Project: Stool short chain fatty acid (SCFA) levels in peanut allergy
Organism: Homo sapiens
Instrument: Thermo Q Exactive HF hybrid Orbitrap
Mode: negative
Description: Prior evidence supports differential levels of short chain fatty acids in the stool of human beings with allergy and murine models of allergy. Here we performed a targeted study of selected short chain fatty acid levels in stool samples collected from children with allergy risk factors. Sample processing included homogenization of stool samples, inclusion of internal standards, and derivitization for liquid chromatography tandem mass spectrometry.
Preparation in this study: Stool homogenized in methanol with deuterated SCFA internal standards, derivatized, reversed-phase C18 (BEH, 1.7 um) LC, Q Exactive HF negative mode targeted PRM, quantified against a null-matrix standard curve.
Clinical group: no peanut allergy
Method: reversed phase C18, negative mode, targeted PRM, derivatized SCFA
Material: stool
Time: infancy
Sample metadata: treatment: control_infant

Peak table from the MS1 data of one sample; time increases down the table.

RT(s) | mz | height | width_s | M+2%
582 | 469.2271 | 1.4e4 | 3 | -
582 | 342.0078 | 8.0e3 | 2 | -
582 | 398.9902 | 7.5e3 | 3 | -
582 | 451.0228 | 6.3e3 | 2 | -
583 | 237.0154 | 1.2e4 | 72 | -
583 | 431.2292 | 1.0e4 | 2 | -
583 | 164.9280 | 9.3e3 | 4 | -
583 | 375.0089 | 7.0e3 | 3 | -
583 | 183.0051 | 6.0e3 | 3 | -
583 | 407.2808 | 2.1e4 | 2 | -
583 | 187.0383 | 8.5e3 | 8 | -
583 | 347.0130 | 6.8e3 | 6 | -
583 | 235.0977 | 1.0e4 | 6 | -
583 | 212.9978 | 7.6e3 | 9 | -
583 | 216.0130 | 7.3e3 | 3 | -
583 | 176.9515 | 7.1e3 | 7 | -
583 | 375.8784 | 6.7e3 | 6 | -
583 | 427.0050 | 6.6e3 | 4 | -
583 | 185.0273 | 6.3e3 | 3 | -
584 | 294.9820 | 2.3e4 | 15 | -
584 | 359.9987 | 9.8e3 | 19 | -
584 | 261.0004 | 7.8e3 | 3 | -
584 | 366.9839 | 7.6e3 | 11 | -
584 | 343.0226 | 7.4e3 | 2 | -
584 | 174.9982 | 1.3e4 | 7 | -
584 | 346.9977 | 9.6e3 | 8 | -
584 | 219.0084 | 8.8e3 | 10 | -
584 | 272.8992 | 8.2e3 | 6 | -
584 | 314.8744 | 6.9e3 | 2 | -
584 | 186.9983 | 6.5e3 | 5 | -
584 | 208.0725 | 6.4e3 | 3 | -
584 | 409.0309 | 6.4e3 | 7 | -
584 | 290.9916 | 1.2e4 | 12 | -
584 | 198.9224 | 1.2e4 | 57 | -
584 | 248.0800 | 8.6e3 | 11 | -
584 | 379.1566 | 8.1e3 | 11 | -
584 | 349.0300 | 8.1e3 | 3 | -
584 | 208.9840 | 7.5e3 | 7 | -
584 | 401.0258 | 6.3e3 | 3 | -
585 | 265.0308 | 9.2e3 | 35 | -
585 | 439.0036 | 8.7e3 | 11 | -
585 | 163.9406 | 8.4e3 | 3 | -
585 | 160.8413 | 6.7e3 | 2 | -
585 | 236.9955 | 8.4e3 | 5 | -
585 | 429.0007 | 8.3e3 | 7 | -
585 | 302.8993 | 7.2e3 | 2 | -
585 | 234.9343 | 8.9e3 | 21 | -
586 | 321.0381 | 1.2e4 | 20 | -
586 | 256.8465 | 8.8e3 | 15 | -
586 | 287.9058 | 8.6e3 | 19 | -
586 | 409.0509 | 7.7e3 | 7 | -
586 | 301.0320 | 7.4e3 | 2 | -
586 | 235.9907 | 1.8e4 | 7 | -
586 | 343.8675 | 1.1e4 | 38 | -
586 | 235.0035 | 7.4e3 | 3 | -
586 | 243.9470 | 7.2e3 | 2 | -
586 | 265.0671 | 7.0e3 | 6 | -
586 | 242.8747 | 6.7e3 | 2 | -
587 | 461.0071 | 8.4e3 | 2 | -
587 | 375.0290 | 8.1e3 | 13 | -
587 | 383.0751 | 1.6e4 | 5 | -
587 | 417.0377 | 7.7e3 | 3 | -
587 | 187.9414 | 7.6e3 | 8 | -
587 | 419.0163 | 6.5e3 | 2 | -
587 | 234.7615 | 2.2e4 | 9 | -
587 | 185.0026 | 1.3e4 | 39 | -
587 | 236.7589 | 9.0e3 | 4 | -
587 | 248.0801 | 1.0e4 | 5 | -
588 | 287.0166 | 1.9e4 | 21 | -
588 | 375.2393 | 1.6e4 | 4 | -
588 | 187.0383 | 7.7e3 | 3 | -
588 | 219.9231 | 7.7e3 | 3 | -
588 | 382.9952 | 7.6e3 | 3 | -
588 | 207.0048 | 7.3e3 | 3 | -
588 | 203.8441 | 7.1e3 | 4 | -
588 | 247.9238 | 6.2e3 | 4 | -
588 | 196.9466 | 9.5e3 | 20 | -
588 | 343.0228 | 6.9e3 | 5 | -
588 | 235.8618 | 1.8e4 | 8 | -
588 | 309.0564 | 1.2e4 | 3 | -
588 | 435.0284 | 8.8e3 | 5 | -
588 | 242.9862 | 7.3e3 | 2 | -
588 | 176.9515 | 7.1e3 | 2 | -
588 | 329.2338 | 1.0e4 | 2 | -
588 | 217.0092 | 7.0e3 | 1 | -
588 | 295.0023 | 6.8e3 | 5 | -
589 | 248.0314 | 2.7e4 | 3 | -
589 | 174.9981 | 1.8e4 | 5 | -
589 | 427.0213 | 8.3e3 | 10 | -
589 | 301.0320 | 7.7e3 | 3 | -
589 | 392.0049 | 7.7e3 | 5 | -
589 | 457.0324 | 6.9e3 | 2 | -
589 | 350.0635 | 2.8e4 | 3 | -
589 | 471.2428 | 1.7e4 | 3 | -
589 | 166.9072 | 8.5e3 | 8 | -
589 | 257.0255 | 8.4e3 | 17 | -
589 | 153.8678 | 7.9e3 | 13 | -
589 | 264.9347 | 7.8e3 | 2 | -
589 | 280.9831 | 6.8e3 | 3 | -
589 | 197.0027 | 8.5e3 | 16 | -
589 | 156.8941 | 7.7e3 | 6 | -
589 | 208.0725 | 7.4e3 | 1 | -
589 | 208.9841 | 7.0e3 | 3 | -
590 | 243.9470 | 8.7e3 | 4 | -
590 | 377.0447 | 7.8e3 | 9 | -
590 | 235.9908 | 1.7e4 | 3 | -
590 | 242.9896 | 1.0e4 | 21 | -
590 | 195.0052 | 8.6e3 | 11 | -
590 | 199.0006 | 7.9e3 | 8 | -
590 | 252.9943 | 7.3e3 | 3 | -
590 | 291.0275 | 6.4e3 | 2 | -
590 | 254.9899 | 1.1e4 | 44 | -
590 | 397.0110 | 9.0e3 | 8 | -
590 | 219.0084 | 8.2e3 | 3 | -
590 | 235.0035 | 7.7e3 | 2 | -
590 | 409.0509 | 7.7e3 | 3 | -
590 | 229.9010 | 6.5e3 | 3 | -
591 | 250.1451 | 7.2e3 | 2 | -
591 | 453.0190 | 7.1e3 | 3 | -
591 | 338.0764 | 1.5e4 | 3 | -
591 | 264.9348 | 9.7e3 | 26 | -
591 | 321.1207 | 8.8e3 | 2 | -
591 | 350.8588 | 8.5e3 | 4 | -
591 | 347.0134 | 8.1e3 | 3 | -
591 | 396.9946 | 7.5e3 | 7 | -
591 | 275.0126 | 7.1e3 | 2 | -
591 | 214.9938 | 6.3e3 | 2 | -
591 | 224.9791 | 1.6e4 | 13 | -
591 | 316.0942 | 9.1e3 | 2 | -
591 | 389.0251 | 8.6e3 | 7 | -
591 | 368.9772 | 1.8e4 | 3 | -
591 | 273.0008 | 1.4e4 | 17 | -
591 | 267.9091 | 9.3e3 | 6 | -
591 | 329.0434 | 8.3e3 | 21 | -
591 | 275.1153 | 8.1e3 | 1 | -
591 | 174.9144 | 7.5e3 | 6 | -
591 | 174.9258 | 6.6e3 | 1 | -
592 | 366.9790 | 2.1e4 | 3 | -
592 | 271.0862 | 1.5e4 | 3 | -
592 | 262.9945 | 1.2e4 | 3 | -
592 | 163.9407 | 7.8e3 | 8 | -
592 | 302.8993 | 7.7e3 | 5 | -
592 | 197.0604 | 7.5e3 | 2 | -
592 | 308.0626 | 2.7e4 | 3 | -
592 | 338.9886 | 2.1e4 | 22 | -
592 | 311.8338 | 8.9e3 | 24 | -
592 | 317.8307 | 8.0e3 | 8 | -
592 | 259.9340 | 7.1e3 | 1 | -
592 | 296.8906 | 9.4e3 | 19 | -
592 | 203.8441 | 7.1e3 | 4 | -
592 | 262.9952 | 1.2e4 | 2 | -
592 | 172.8296 | 7.6e3 | 5 | -
592 | 195.0058 | 6.9e3 | 4 | -
592 | 227.0117 | 6.9e3 | 3 | -
592 | 362.9415 | 6.5e3 | 2 | -
593 | 242.9862 | 8.0e3 | 1 | -
593 | 282.9540 | 7.1e3 | 2 | -
593 | 379.1567 | 9.7e3 | 4 | -
593 | 398.9903 | 9.4e3 | 6 | -
593 | 207.0049 | 7.9e3 | 8 | -
593 | 235.9903 | 1.9e4 | 5 | -
593 | 277.0112 | 1.1e4 | 17 | -
593 | 159.8931 | 9.2e3 | 10 | -
593 | 199.0010 | 8.0e3 | 8 | -
593 | 258.9814 | 7.7e3 | 2 | -
593 | 184.8893 | 7.7e3 | 7 | -
593 | 204.9890 | 6.1e3 | 2 | -
594 | 326.0165 | 8.6e3 | 9 | -
594 | 219.0084 | 7.8e3 | 1 | -
594 | 397.0111 | 7.5e3 | 5 | -
594 | 409.0311 | 6.9e3 | 5 | -
594 | 220.9841 | 8.8e3 | 3 | -
594 | 230.9883 | 8.2e3 | 4 | -
594 | 293.0229 | 7.7e3 | 5 | -
594 | 187.9414 | 7.0e3 | 4 | -
594 | 245.0047 | 6.8e3 | 3 | -
594 | 249.9640 | 6.8e3 | 4 | -
594 | 224.9956 | 1.4e4 | 25 | -
594 | 346.9976 | 7.1e3 | 2 | -
594 | 260.0046 | 6.4e3 | 1 | -
595 | 451.0399 | 6.1e3 | 2 | -
595 | 262.9940 | 1.1e4 | 4 | -
595 | 247.9846 | 9.6e3 | 10 | -
595 | 347.0135 | 9.2e3 | 5 | -
595 | 174.9257 | 7.7e3 | 4 | -
595 | 367.0239 | 7.6e3 | 6 | -
595 | 160.8413 | 7.5e3 | 6 | -
595 | 322.8872 | 7.4e3 | 4 | -
595 | 459.0115 | 7.1e3 | 5 | -
595 | 275.0126 | 6.4e3 | 4 | -
595 | 242.9896 | 1.1e4 | 24 | -
595 | 279.0264 | 7.7e3 | 5 | -
595 | 243.9470 | 7.2e3 | 3 | -
595 | 388.0303 | 6.9e3 | 3 | -
595 | 375.2393 | 1.3e4 | 3 | -
595 | 379.1566 | 7.7e3 | 1 | -
596 | 443.8660 | 8.5e3 | 6 | -
596 | 267.9090 | 8.2e3 | 5 | -
596 | 153.8677 | 6.8e3 | 1 | -
596 | 235.8501 | 5.8e3 | 2 | -
596 | 256.8465 | 9.3e3 | 11 | -
596 | 248.0801 | 9.3e3 | 6 | -
596 | 282.9540 | 8.7e3 | 4 | -
596 | 193.9263 | 8.6e3 | 6 | -
596 | 287.9058 | 7.6e3 | 7 | -
596 | 219.8453 | 7.1e3 | 5 | -
596 | 195.0050 | 7.8e3 | 5 | -
596 | 302.8993 | 6.3e3 | 2 | -
597 | 235.8617 | 1.8e4 | 6 | -
597 | 174.9977 | 1.1e4 | 8 | -
597 | 174.9142 | 7.1e3 | 4 | -
597 | 164.9281 | 1.4e4 | 2 | -
597 | 270.9814 | 1.3e4 | 8 | -
597 | 166.9261 | 8.5e3 | 4 | -
597 | 409.0510 | 8.3e3 | 11 | -
597 | 281.0421 | 7.4e3 | 4 | -
597 | 393.0561 | 6.8e3 | 2 | -
597 | 339.0287 | 2.2e4 | 64 | -
597 | 236.9955 | 7.9e3 | 3 | -
597 | 234.9342 | 7.7e3 | 10 | -
597 | 330.8996 | 7.6e3 | 7 | -
597 | 289.0281 | 7.0e3 | 2 | -
597 | 483.2971 | 2.3e4 | 2 | -
597 | 331.0799 | 9.0e3 | 2 | -
597 | 269.0021 | 8.0e3 | 10 | -
597 | 230.9883 | 7.7e3 | 2 | -
597 | 254.9864 | 6.7e3 | 2 | -
597 | 216.9370 | 6.5e3 | 3 | -
597 | 162.8383 | 6.4e3 | 4 | -
597 | 217.0092 | 6.1e3 | 3 | -
598 | 352.9884 | 8.8e3 | 20 | -
598 | 215.0134 | 8.2e3 | 6 | -
598 | 250.1450 | 7.4e3 | 2 | -
598 | 153.8677 | 7.2e3 | 4 | -
598 | 399.0012 | 1.2e4 | 2 | -
598 | 336.1762 | 7.7e3 | 3 | -
598 | 483.0091 | 7.6e3 | 7 | -
598 | 203.8441 | 7.4e3 | 3 | -
598 | 187.0383 | 7.2e3 | 8 | -
598 | 243.9470 | 6.6e3 | 2 | -
598 | 303.2181 | 1.3e4 | 3 | -
598 | 356.0237 | 7.7e3 | 3 | -
598 | 291.0274 | 7.3e3 | 6 | -
599 | 262.9954 | 1.4e4 | 5 | -
599 | 160.8413 | 8.3e3 | 2 | -
599 | 159.8931 | 8.0e3 | 6 | -
599 | 375.0291 | 7.4e3 | 6 | -
599 | 230.9873 | 9.0e3 | 3 | -
599 | 236.9792 | 8.6e3 | 31 | -
599 | 274.0205 | 7.3e3 | 4 | -
599 | 301.0322 | 6.1e3 | 2 | -
599 | 235.9904 | 1.8e4 | 5 | -
599 | 417.0375 | 1.0e4 | 10 | -
599 | 435.0279 | 9.3e3 | 10 | -
599 | 361.0138 | 9.1e3 | 9 | -
599 | 166.9261 | 7.3e3 | 2 | -
599 | 306.9988 | 1.8e4 | 56 | -
599 | 199.0020 | 8.2e3 | 3 | -
599 | 350.8588 | 8.2e3 | 6 | -
599 | 407.0353 | 8.0e3 | 4 | -
599 | 187.9414 | 7.8e3 | 3 | -
599 | 306.1463 | 7.5e3 | 2 | -
600 | 251.0314 | 1.3e4 | 64 | -
600 | 214.9935 | 1.1e4 | 11 | -
600 | 302.8994 | 6.3e3 | 3 | -
600 | 473.0053 | 6.0e3 | 2 | -
600 | 162.9981 | 7.2e3 | 3 | -
600 | 392.0050 | 1.2e4 | 43 | -
600 | 227.0112 | 7.3e3 | 11 | -
600 | 258.9812 | 7.2e3 | 3 | -
600 | 469.0303 | 5.8e3 | 2 | -
600 | 251.0927 | 1.0e4 | 10 | -
600 | 294.9860 | 8.5e3 | 8 | -
600 | 248.0801 | 8.3e3 | 3 | -
600 | 275.0126 | 6.9e3 | 2 | -
601 | 382.9948 | 1.0e4 | 11 | -
601 | 219.0084 | 7.5e3 | 6 | -
601 | 304.9176 | 7.0e3 | 2 | -
601 | 366.9840 | 9.0e3 | 9 | -
601 | 187.0383 | 7.3e3 | 2 | -
601 | 215.0134 | 6.8e3 | 2 | -
601 | 333.9384 | 7.6e3 | 3 | -
601 | 234.9118 | 7.3e3 | 2 | -
602 | 278.9873 | 1.2e4 | 7 | -
602 | 174.9981 | 1.1e4 | 5 | -
602 | 155.8733 | 8.1e3 | 1 | -
602 | 459.0119 | 6.2e3 | 1 | -
602 | 265.8902 | 9.2e3 | 35 | -
602 | 453.0191 | 7.9e3 | 10 | -
602 | 409.0308 | 7.6e3 | 6 | -
602 | 235.8614 | 1.8e4 | 7 | -
602 | 262.9956 | 1.3e4 | 5 | -
602 | 256.1020 | 1.1e4 | 3 | -
602 | 394.9763 | 1.1e4 | 3 | -
602 | 430.9965 | 9.3e3 | 6 | -
602 | 230.9882 | 9.0e3 | 3 | -
602 | 185.0063 | 8.6e3 | 3 | -
602 | 405.0009 | 8.5e3 | 1 | -
602 | 349.0496 | 7.9e3 | 3 | -
602 | 174.9144 | 7.5e3 | 5 | -
602 | 230.9089 | 7.0e3 | 4 | -
602 | 250.8877 | 1.1e4 | 63 | -
602 | 356.9797 | 1.0e4 | 4 | -
602 | 459.0479 | 8.4e3 | 4 | -
602 | 392.9998 | 6.8e3 | 4 | -
603 | 212.9970 | 1.1e4 | 24 | -
603 | 196.9839 | 7.9e3 | 2 | -
603 | 235.9910 | 1.4e4 | 2 | -
603 | 192.9452 | 9.7e3 | 10 | -
603 | 193.9263 | 9.1e3 | 8 | -
603 | 299.0527 | 8.8e3 | 14 | -
603 | 228.9028 | 7.8e3 | 3 | -
603 | 174.9257 | 7.1e3 | 4 | -
603 | 217.9280 | 2.9e4 | 3 | -
603 | 344.9961 | 9.6e3 | 5 | -
603 | 172.8296 | 8.8e3 | 5 | -
603 | 388.9862 | 8.0e3 | 10 | -
603 | 271.0378 | 6.9e3 | 3 | -
603 | 298.1566 | 1.1e4 | 36 | -
603 | 461.0073 | 9.8e3 | 18 | -
603 | 267.9091 | 6.5e3 | 2 | -
603 | 234.1581 | 6.2e3 | 4 | -
604 | 215.9300 | 2.9e4 | 3 | -
604 | 208.0361 | 2.2e4 | 3 | -
604 | 443.0964 | 1.8e4 | 3 | -
604 | 302.9916 | 8.7e3 | 19 | -
604 | 245.0049 | 8.6e3 | 9 | -
604 | 338.8260 | 2.5e4 | 3 | -
604 | 187.8883 | 7.5e3 | 10 | -
604 | 413.0426 | 6.7e3 | 2 | -
604 | 342.8216 | 2.2e4 | 4 | -
604 | 341.0953 | 1.6e4 | 2 | -
604 | 342.9837 | 1.0e4 | 13 | -
604 | 375.2393 | 8.3e3 | 2 | -
604 | 159.8931 | 8.1e3 | 7 | -
604 | 256.9392 | 7.8e3 | 3 | -
605 | 330.0848 | 2.7e4 | 3 | -
605 | 287.9058 | 7.8e3 | 5 | -
605 | 156.8941 | 7.5e3 | 10 | -
605 | 193.9318 | 1.1e4 | 69 | -
605 | 228.0626 | 1.1e4 | 2 | -
605 | 228.9635 | 8.4e3 | 4 | -
605 | 409.0509 | 8.4e3 | 4 | -
605 | 257.0219 | 7.2e3 | 3 | -
605 | 159.9811 | 6.9e3 | 6 | -
606 | 326.0165 | 1.2e4 | 8 | -
606 | 293.0228 | 9.7e3 | 16 | -
606 | 232.9351 | 9.5e3 | 14 | -
606 | 196.9466 | 8.7e3 | 3 | -
606 | 330.8996 | 8.4e3 | 8 | -
606 | 435.0283 | 7.7e3 | 2 | -
606 | 235.9904 | 1.9e4 | 8 | -
606 | 261.9274 | 9.1e3 | 2 | -
606 | 396.9945 | 8.4e3 | 9 | -
606 | 442.8945 | 1.0e4 | 16 | -
606 | 185.0273 | 6.7e3 | 3 | -
606 | 204.9890 | 6.6e3 | 3 | -
606 | 264.0564 | 1.5e4 | 3 | -
606 | 235.8634 | 1.4e4 | 4 | -
606 | 396.8916 | 1.1e4 | 36 | -
606 | 180.9912 | 8.8e3 | 6 | -
606 | 415.0417 | 7.4e3 | 2 | -
607 | 259.9296 | 1.4e4 | 5 | -
607 | 286.9925 | 9.0e3 | 29 | -
607 | 248.0801 | 8.8e3 | 3 | -
607 | 163.9407 | 8.4e3 | 3 | -
607 | 169.0863 | 8.0e3 | 2 | -
607 | 392.9999 | 7.9e3 | 2 | -
607 | 327.0277 | 7.3e3 | 4 | -
607 | 457.0322 | 7.1e3 | 2 | -
607 | 187.0383 | 7.1e3 | 3 | -
607 | 220.9842 | 1.6e4 | 15 | -
607 | 360.9936 | 8.6e3 | 2 | -
607 | 424.0113 | 8.5e3 | 3 | -
607 | 193.9263 | 7.7e3 | 3 | -
607 | 379.0803 | 3.0e4 | 3 | -
607 | 409.0310 | 8.0e3 | 5 | -
607 | 184.8893 | 7.0e3 | 3 | -
608 | 285.1264 | 1.5e4 | 10 | -
608 | 377.0447 | 1.0e4 | 18 | -
608 | 269.0021 | 7.9e3 | 4 | -
608 | 229.1445 | 2.4e4 | 4 | -
608 | 179.0120 | 9.2e3 | 5 | -
608 | 271.0378 | 8.6e3 | 4 | -
608 | 234.9343 | 8.3e3 | 3 | -
608 | 415.0021 | 7.7e3 | 3 | -
609 | 229.8743 | 8.6e3 | 12 | -
609 | 207.0047 | 6.9e3 | 2 | -
609 | 436.9873 | 6.9e3 | 3 | -
609 | 165.0550 | 1.1e4 | 5 | -
609 | 451.0226 | 7.2e3 | 3 | -
609 | 203.8441 | 6.4e3 | 2 | -
609 | 237.9248 | 1.0e4 | 14 | -
609 | 367.0241 | 7.9e3 | 2 | -
610 | 265.0675 | 9.3e3 | 4 | -
610 | 187.0183 | 9.0e3 | 19 | -
610 | 259.9340 | 7.2e3 | 2 | -
610 | 301.0582 | 1.1e4 | 3 | -
610 | 430.9966 | 9.3e3 | 3 | -
610 | 257.0219 | 8.9e3 | 2 | -
